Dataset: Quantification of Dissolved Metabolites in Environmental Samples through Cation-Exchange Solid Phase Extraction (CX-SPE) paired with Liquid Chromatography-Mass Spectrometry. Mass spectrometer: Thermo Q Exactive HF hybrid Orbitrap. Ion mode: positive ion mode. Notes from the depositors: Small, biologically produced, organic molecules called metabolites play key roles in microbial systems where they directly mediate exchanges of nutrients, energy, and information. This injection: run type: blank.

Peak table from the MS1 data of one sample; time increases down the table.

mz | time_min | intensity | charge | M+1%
252.025 | 8.79 | 2.3e4 | - | -
142.123 | 8.79 | 2.3e4 | - | -
427.155 | 8.79 | 2.1e4 | - | -
463.137 | 8.79 | 2.1e4 | - | -
82.946 | 8.79 | 1.9e4 | - | -
430.022 | 8.79 | 1.9e4 | - | -
304.176 | 8.79 | 1.6e4 | - | -
133.063 | 8.81 | 2.9e4 | - | -
399.347 | 8.81 | 2.6e4 | - | -
181.097 | 8.81 | 2.5e4 | - | -
156.991 | 8.81 | 1.8e4 | - | -
245.150 | 8.81 | 1.5e4 | - | -
358.163 | 8.82 | 3.0e4 | - | -
217.089 | 8.82 | 2.3e4 | - | -
226.108 | 8.82 | 1.9e4 | - | -
140.071 | 8.82 | 1.8e4 | - | -
158.118 | 8.82 | 1.7e4 | - | -
179.035 | 8.84 | 1.0e5 | - | -
257.152 | 8.84 | 5.4e4 | - | -
232.062 | 8.84 | 4.1e4 | - | -
131.163 | 8.84 | 2.5e4 | - | -
244.134 | 8.84 | 2.2e4 | - | -
412.390 | 8.85 | 1.0e5 | - | -
113.035 | 8.85 | 1.0e5 | - | -
384.222 | 8.85 | 3.8e4 | - | -
123.081 | 8.85 | 2.4e4 | - | -
137.082 | 8.85 | 2.3e4 | - | -
350.612 | 8.85 | 2.1e4 | - | -
219.047 | 8.85 | 2.1e4 | - | -
89.108 | 8.85 | 1.9e4 | - | -
397.399 | 8.85 | 1.8e4 | - | -
91.042 | 8.85 | 1.6e4 | - | -
159.031 | 8.85 | 1.6e4 | - | -
136.022 | 8.87 | 6.8e4 | - | -
106.053 | 8.87 | 4.8e4 | - | -
251.223 | 8.87 | 2.8e4 | - | -
128.071 | 8.87 | 1.9e4 | - | -
155.082 | 8.87 | 1.9e4 | - | -
525.106 | 8.87 | 1.8e4 | - | -
250.941 | 8.87 | 1.6e4 | - | -
272.144 | 8.88 | 1.0e5 | - | -
236.082 | 8.88 | 6.0e4 | - | -
186.222 | 8.88 | 2.3e4 | - | -
485.136 | 8.88 | 1.9e4 | - | -
108.081 | 8.88 | 1.9e4 | - | -
198.149 | 8.88 | 1.9e4 | - | -
211.867 | 8.88 | 1.8e4 | - | -
178.987 | 8.88 | 1.7e4 | - | -
181.034 | 8.90 | 4.6e4 | - | -
385.197 | 8.90 | 4.4e4 | - | -
252.138 | 8.90 | 3.7e4 | - | -
462.143 | 8.90 | 3.1e4 | - | -
355.935 | 8.90 | 3.1e4 | - | -
148.112 | 8.90 | 2.1e4 | - | -
220.133 | 8.90 | 2.1e4 | - | -
272.152 | 8.90 | 2.0e4 | - | -
115.123 | 8.90 | 2.0e4 | - | -
438.180 | 8.90 | 1.8e4 | - | -
121.076 | 8.90 | 1.8e4 | - | -
104.107 | 8.90 | 1.7e4 | - | -
245.096 | 8.90 | 1.7e4 | - | -
616.289 | 8.90 | 1.6e4 | - | -
420.108 | 8.92 | 3.1e4 | - | -
224.100 | 8.92 | 2.4e4 | - | -
226.054 | 8.92 | 2.3e4 | - | -
96.058 | 8.92 | 2.1e4 | - | -
233.915 | 8.92 | 2.0e4 | - | -
150.113 | 8.92 | 2.0e4 | - | -
606.141 | 8.93 | 4.3e4 | - | -
452.322 | 8.93 | 2.0e4 | - | -
166.087 | 8.93 | 1.8e4 | - | -
183.966 | 8.95 | 7.5e4 | - | -
395.053 | 8.95 | 7.1e4 | - | -
579.278 | 8.95 | 4.3e4 | - | -
256.108 | 8.95 | 3.7e4 | - | -
525.654 | 8.95 | 3.2e4 | - | -
136.022 | 8.97 | 6.1e4 | - | -
140.034 | 8.97 | 4.1e4 | - | -
439.211 | 8.97 | 3.7e4 | - | -
353.207 | 8.97 | 2.4e4 | - | -
227.228 | 8.97 | 2.2e4 | - | -
121.029 | 8.98 | 2.8e4 | - | -
136.076 | 9.00 | 2.6e4 | - | -
298.176 | 9.00 | 2.0e4 | - | -
208.170 | 9.00 | 1.9e4 | - | -
195.113 | 9.01 | 2.1e4 | - | -
153.066 | 9.01 | 1.8e4 | - | -
180.113 | 9.01 | 1.5e4 | - | -
106.053 | 9.03 | 6.3e4 | - | -
98.097 | 9.03 | 2.1e4 | - | -
168.066 | 9.03 | 1.9e4 | - | -
216.067 | 9.04 | 3.1e4 | - | -
182.081 | 9.04 | 2.6e4 | - | -
217.107 | 9.04 | 2.3e4 | - | -
315.301 | 9.04 | 2.0e4 | - | -
362.024 | 9.04 | 1.8e4 | - | -
127.050 | 9.04 | 1.7e4 | - | -
105.045 | 9.06 | 9.0e4 | - | -
226.211 | 9.06 | 2.4e4 | - | -
551.709 | 9.06 | 1.7e4 | - | -
151.033 | 9.06 | 1.6e4 | - | -
170.093 | 9.07 | 3.0e4 | - | -
166.050 | 9.07 | 1.6e4 | - | -
257.152 | 9.09 | 4.7e4 | - | -
212.901 | 9.09 | 3.2e4 | - | -
167.093 | 9.09 | 2.3e4 | - | -
184.170 | 9.09 | 1.8e4 | - | -
379.592 | 9.09 | 1.7e4 | - | -
463.136 | 9.09 | 1.7e4 | - | -
85.040 | 9.09 | 1.7e4 | - | -
164.107 | 9.09 | 1.7e4 | - | -
91.042 | 9.09 | 1.6e4 | - | -
151.050 | 9.09 | 1.6e4 | - | -
243.134 | 9.09 | 1.6e4 | - | -
256.059 | 9.11 | 6.7e4 | - | -
136.022 | 9.11 | 5.2e4 | - | -
179.012 | 9.11 | 4.1e4 | - | -
119.090 | 9.11 | 2.5e4 | - | -
551.211 | 9.11 | 2.3e4 | - | -
411.261 | 9.11 | 2.2e4 | - | -
209.154 | 9.11 | 2.2e4 | - | -
394.234 | 9.11 | 2.1e4 | - | -
430.024 | 9.11 | 2.1e4 | - | -
350.612 | 9.11 | 1.9e4 | - | -
109.102 | 9.11 | 1.8e4 | - | -
211.869 | 9.11 | 1.7e4 | - | -
113.046 | 9.11 | 1.7e4 | - | -
210.113 | 9.12 | 2.4e4 | - | -
475.645 | 9.12 | 2.1e4 | - | -
115.123 | 9.14 | 1.9e4 | - | -
229.199 | 9.14 | 1.7e4 | - | -
106.053 | 9.15 | 5.5e4 | - | -
140.071 | 9.17 | 1.7e4 | - | -
136.022 | 9.19 | 6.6e4 | - | -
448.165 | 9.19 | 3.3e4 | - | -
183.040 | 9.19 | 2.1e4 | - | -
229.166 | 9.19 | 2.1e4 | - | -
166.014 | 9.19 | 1.8e4 | - | -
162.103 | 9.19 | 1.6e4 | - | -
130.061 | 9.19 | 1.6e4 | - | -
521.217 | 9.20 | 3.6e4 | - | -
313.144 | 9.20 | 2.3e4 | - | -
227.175 | 9.20 | 2.0e4 | - | -
219.047 | 9.20 | 1.9e4 | - | -
266.173 | 9.20 | 1.9e4 | - | -
175.098 | 9.20 | 1.8e4 | - | -
156.991 | 9.20 | 1.5e4 | - | -
474.145 | 9.22 | 1.0e5 | - | -
112.040 | 9.22 | 1.0e5 | - | -
466.991 | 9.22 | 2.9e4 | - | -
503.625 | 9.22 | 2.2e4 | - | -
150.113 | 9.22 | 1.7e4 | - | -
132.066 | 9.22 | 1.7e4 | - | -
138.969 | 9.22 | 1.6e4 | - | -
86.097 | 9.23 | 1.7e4 | - | -
317.171 | 9.25 | 3.1e4 | - | -
533.102 | 9.25 | 2.7e4 | - | -
336.148 | 9.25 | 2.0e4 | - | -
110.080 | 9.25 | 1.7e4 | - | -
208.170 | 9.25 | 1.5e4 | - | -
233.112 | 9.25 | 1.5e4 | - | -
349.995 | 9.26 | 7.5e4 | - | -
257.151 | 9.26 | 6.2e4 | - | -
368.601 | 9.26 | 6.1e4 | - | -
563.080 | 9.26 | 5.5e4 | - | -
475.144 | 9.26 | 4.5e4 | - | -
397.580 | 9.26 | 4.3e4 | - | -
398.579 | 9.26 | 3.5e4 | - | -
409.950 | 9.26 | 3.3e4 | - | -
608.668 | 9.26 | 2.9e4 | - | -
562.083 | 9.26 | 2.6e4 | - | -
244.134 | 9.26 | 2.4e4 | - | -
475.706 | 9.26 | 2.2e4 | - | -
244.118 | 9.26 | 2.2e4 | - | -
243.134 | 9.26 | 1.9e4 | - | -
245.096 | 9.26 | 1.7e4 | - | -
351.992 | 9.28 | 5.7e4 | - | -
82.946 | 9.28 | 4.4e4 | - | -
407.953 | 9.28 | 3.1e4 | - | -
619.042 | 9.28 | 3.0e4 | - | -
678.997 | 9.28 | 2.8e4 | - | -
133.064 | 9.28 | 2.7e4 | - | -
456.538 | 9.28 | 2.6e4 | - | -
289.176 | 9.28 | 2.5e4 | - | -
308.010 | 9.28 | 2.4e4 | - | -
401.248 | 9.28 | 2.4e4 | - | -
427.558 | 9.28 | 2.1e4 | - | -
222.113 | 9.28 | 1.9e4 | - | -
318.301 | 9.28 | 1.8e4 | - | -
153.074 | 9.28 | 1.7e4 | - | -
120.081 | 9.28 | 1.7e4 | - | -
105.034 | 9.28 | 1.6e4 | - | -
621.039 | 9.30 | 3.8e4 | - | -
426.560 | 9.30 | 2.9e4 | - | -
76.076 | 9.30 | 2.1e4 | - | -
226.108 | 9.30 | 2.1e4 | - | -
561.083 | 9.31 | 6.1e4 | - | -
532.104 | 9.31 | 3.5e4 | - | -
504.624 | 9.31 | 2.5e4 | - | -
108.056 | 9.31 | 2.1e4 | - | -
175.108 | 9.31 | 2.1e4 | - | -
261.121 | 9.31 | 1.9e4 | - | -
96.058 | 9.31 | 1.8e4 | - | -
505.121 | 9.33 | 8.0e4 | - | -
152.071 | 9.33 | 3.0e4 | - | -
714.212 | 9.33 | 2.4e4 | - | -
354.337 | 9.33 | 1.6e4 | - | -
140.071 | 9.33 | 1.5e4 | - | -
133.983 | 9.34 | 1.6e4 | - | -
134.081 | 9.36 | 3.6e4 | - | -
369.102 | 9.36 | 3.1e4 | - | -
304.176 | 9.36 | 1.8e4 | - | -
121.076 | 9.36 | 1.7e4 | - | -
331.202 | 9.36 | 1.7e4 | - | -
452.322 | 9.36 | 1.7e4 | - | -
105.045 | 9.37 | 8.4e4 | - | -
313.997 | 9.37 | 1.7e4 | - | -
120.056 | 9.39 | 2.7e4 | - | -
135.044 | 9.39 | 2.5e4 | - | -
159.031 | 9.39 | 1.9e4 | - | -
128.071 | 9.39 | 1.6e4 | - | -
429.198 | 9.40 | 3.4e4 | - | -
144.139 | 9.40 | 3.0e4 | - | -
91.042 | 9.40 | 1.7e4 | - | -
282.030 | 9.42 | 4.1e4 | - | -
361.603 | 9.42 | 2.2e4 | - | -
416.216 | 9.42 | 1.9e4 | - | -
153.066 | 9.42 | 1.9e4 | - | -
180.160 | 9.44 | 3.1e4 | - | -
406.204 | 9.44 | 3.1e4 | - | -
340.620 | 9.44 | 2.9e4 | - | -
216.095 | 9.44 | 2.9e4 | - | -
115.095 | 9.44 | 2.0e4 | - | -
182.129 | 9.44 | 1.5e4 | - | -
467.147 | 9.45 | 7.7e4 | - | -
202.108 | 9.45 | 4.0e4 | - | -
178.058 | 9.45 | 2.7e4 | - | -
430.023 | 9.45 | 2.1e4 | - | -
496.221 | 9.45 | 2.0e4 | - | -
416.374 | 9.45 | 1.9e4 | - | -
111.081 | 9.45 | 1.9e4 | - | -
266.173 | 9.45 | 1.7e4 | - | -
269.035 | 9.45 | 1.7e4 | - | -
170.027 | 9.45 | 1.6e4 | - | -
212.324 | 9.45 | 1.5e4 | - | -
178.123 | 9.47 | 6.6e4 | - | -
445.383 | 9.47 | 3.5e4 | - | -
532.722 | 9.47 | 3.4e4 | - | -
223.977 | 9.47 | 3.3e4 | - | -
245.113 | 9.47 | 2.2e4 | - | -
463.137 | 9.47 | 2.1e4 | - | -
122.060 | 9.47 | 2.1e4 | - | -
245.186 | 9.47 | 1.9e4 | - | -
104.108 | 9.47 | 1.8e4 | - | -
97.065 | 9.47 | 1.7e4 | - | -
211.294 | 9.48 | 3.2e4 | - | -
485.136 | 9.48 | 2.2e4 | - | -
551.709 | 9.48 | 1.9e4 | - | -
84.081 | 9.48 | 1.8e4 | - | -
155.082 | 9.48 | 1.6e4 | - | -
91.095 | 9.50 | 2.4e4 | - | -
186.222 | 9.50 | 1.9e4 | - | -
371.230 | 9.50 | 1.7e4 | - | -
137.071 | 9.50 | 1.7e4 | - | -
215.088 | 9.50 | 1.6e4 | - | -
140.034 | 9.51 | 1.8e4 | - | -
298.177 | 9.51 | 1.5e4 | - | -
106.053 | 9.53 | 5.0e4 | - | -
350.612 | 9.53 | 2.5e4 | - | -
113.060 | 9.53 | 2.5e4 | - | -
580.688 | 9.53 | 2.3e4 | - | -
131.163 | 9.53 | 1.8e4 | - | -
98.097 | 9.53 | 1.7e4 | - | -
139.098 | 9.53 | 1.5e4 | - | -
456.157 | 9.54 | 3.0e4 | - | -
462.143 | 9.54 | 2.4e4 | - | -
554.734 | 9.54 | 2.1e4 | - | -
421.174 | 9.54 | 2.0e4 | - | -
230.150 | 9.54 | 1.8e4 | - | -
434.038 | 9.54 | 1.5e4 | - | -
251.055 | 9.56 | 8.6e4 | - | -
252.049 | 9.56 | 8.2e4 | - | -
362.024 | 9.56 | 2.7e4 | - | -
209.154 | 9.56 | 2.1e4 | - | -
227.222 | 9.56 | 2.1e4 | - | -
143.068 | 9.56 | 1.7e4 | - | -
188.129 | 9.56 | 1.7e4 | - | -
214.180 | 9.56 | 1.6e4 | - | -
237.077 | 9.58 | 3.0e4 | - | -
400.888 | 9.58 | 2.1e4 | - | -
401.248 | 9.58 | 2.0e4 | - | -
226.108 | 9.58 | 1.7e4 | - | -
515.988 | 9.58 | 1.7e4 | - | -
189.074 | 9.58 | 1.5e4 | - | -
93.035 | 9.59 | 2.1e4 | - | -
198.149 | 9.59 | 1.9e4 | - | -
217.089 | 9.59 | 1.8e4 | - | -
256.059 | 9.61 | 7.6e4 | - | -
452.322 | 9.61 | 2.5e4 | - | -
88.022 | 9.61 | 2.4e4 | - | -
219.047 | 9.61 | 2.2e4 | - | -
224.100 | 9.61 | 1.9e4 | - | -
394.234 | 9.61 | 1.6e4 | - | -
147.055 | 9.62 | 2.0e4 | - | -
540.231 | 9.62 | 1.8e4 | - | -
154.087 | 9.62 | 1.6e4 | - | -
105.034 | 9.62 | 1.6e4 | - | -
159.113 | 9.62 | 1.5e4 | - | -
506.040 | 9.62 | 1.5e4 | - | -
361.604 | 9.64 | 2.3e4 | - | -
174.113 | 9.64 | 1.6e4 | - | -
227.218 | 9.65 | 1.8e4 | - | -
151.050 | 9.65 | 1.7e4 | - | -
278.903 | 9.67 | 3.2e4 | - | -
166.086 | 9.67 | 2.1e4 | - | -
551.211 | 9.67 | 2.0e4 | - | -
429.700 | 9.67 | 1.9e4 | - | -
335.158 | 9.67 | 1.7e4 | - | -
281.150 | 9.67 | 1.6e4 | - | -
393.291 | 9.67 | 1.6e4 | - | -
156.991 | 9.67 | 1.6e4 | - | -
115.051 | 9.69 | 4.8e4 | - | -
133.064 | 9.69 | 2.7e4 | - | -
189.020 | 9.69 | 2.2e4 | - | -
397.974 | 9.69 | 2.1e4 | - | -
266.173 | 9.69 | 1.8e4 | - | -
158.097 | 9.69 | 1.5e4 | - | -
156.102 | 9.70 | 1.6e4 | - | -
300.885 | 9.72 | 1.6e4 | - | -
89.060 | 9.72 | 1.6e4 | - | -
389.601 | 9.72 | 1.5e4 | - | -
165.066 | 9.73 | 6.7e4 | - | -
475.705 | 9.73 | 2.7e4 | - | -
145.986 | 9.73 | 2.4e4 | - | -
427.156 | 9.73 | 2.1e4 | - | -
120.081 | 9.73 | 1.8e4 | - | -
178.987 | 9.73 | 1.5e4 | - | -
218.936 | 9.75 | 2.8e4 | - | -
350.613 | 9.75 | 2.2e4 | - | -
561.209 | 9.75 | 1.6e4 | - | -
554.733 | 9.75 | 1.5e4 | - | -
375.082 | 9.76 | 2.0e4 | - | -
230.150 | 9.76 | 1.6e4 | - | -
150.092 | 9.78 | 1.8e4 | - | -
158.154 | 9.80 | 6.1e4 | - | -
242.223 | 9.80 | 3.1e4 | - | -
133.064 | 9.80 | 2.4e4 | - | -
316.015 | 9.80 | 1.7e4 | - | -
421.582 | 9.81 | 1.9e4 | - | -
224.092 | 9.81 | 1.7e4 | - | -
246.243 | 9.84 | 6.0e4 | - | -
432.238 | 9.84 | 5.6e4 | - | -
286.249 | 9.84 | 5.5e4 | - | -
336.327 | 9.84 | 5.4e4 | - | -
415.212 | 9.84 | 5.4e4 | - | -
277.200 | 9.84 | 4.4e4 | - | -
288.290 | 9.84 | 3.6e4 | - | -
157.170 | 9.84 | 3.6e4 | - | -
230.248 | 9.84 | 3.3e4 | - | -
68.050 | 9.84 | 2.8e4 | - | -
316.189 | 9.84 | 2.5e4 | - | -
178.109 | 9.86 | 1.0e5 | - | -
123.092 | 9.86 | 1.0e5 | - | -
139.123 | 9.86 | 9.0e4 | - | -
139.087 | 9.86 | 8.8e4 | - | -
220.120 | 9.86 | 8.8e4 | - | -
146.093 | 9.86 | 8.8e4 | - | -
195.124 | 9.86 | 8.6e4 | - | -
157.109 | 9.86 | 8.4e4 | - | -
175.098 | 9.86 | 8.4e4 | - | -
157.097 | 9.86 | 8.2e4 | - | -
202.109 | 9.86 | 8.2e4 | - | -
165.077 | 9.86 | 7.8e4 | - | -
189.114 | 9.86 | 7.2e4 | - | -
143.082 | 9.86 | 7.1e4 | - | -
381.110 | 9.86 | 7.0e4 | - | -
184.108 | 9.86 | 6.9e4 | - | -
232.120 | 9.86 | 6.5e4 | - | -
180.114 | 9.86 | 6.5e4 | - | -
216.125 | 9.86 | 6.4e4 | - | -
153.102 | 9.86 | 6.3e4 | - | -
141.114 | 9.86 | 6.1e4 | - | -
176.093 | 9.86 | 5.7e4 | - | -
222.135 | 9.86 | 5.7e4 | - | -
178.098 | 9.86 | 5.7e4 | - | -
134.072 | 9.86 | 5.4e4 | - | -
209.140 | 9.86 | 5.3e4 | - | -
160.108 | 9.86 | 5.3e4 | - | -
162.103 | 9.86 | 5.2e4 | - | -
108.056 | 9.86 | 5.1e4 | - | -
191.129 | 9.86 | 5.0e4 | - | -
229.119 | 9.86 | 5.0e4 | - | -
159.113 | 9.86 | 4.8e4 | - | -
209.104 | 9.86 | 4.8e4 | - | -
230.140 | 9.86 | 4.7e4 | - | -
155.082 | 9.86 | 4.6e4 | - | -
141.066 | 9.86 | 4.6e4 | - | -
137.108 | 9.86 | 4.5e4 | - | -
169.097 | 9.86 | 4.3e4 | - | -
137.071 | 9.86 | 4.0e4 | - | -
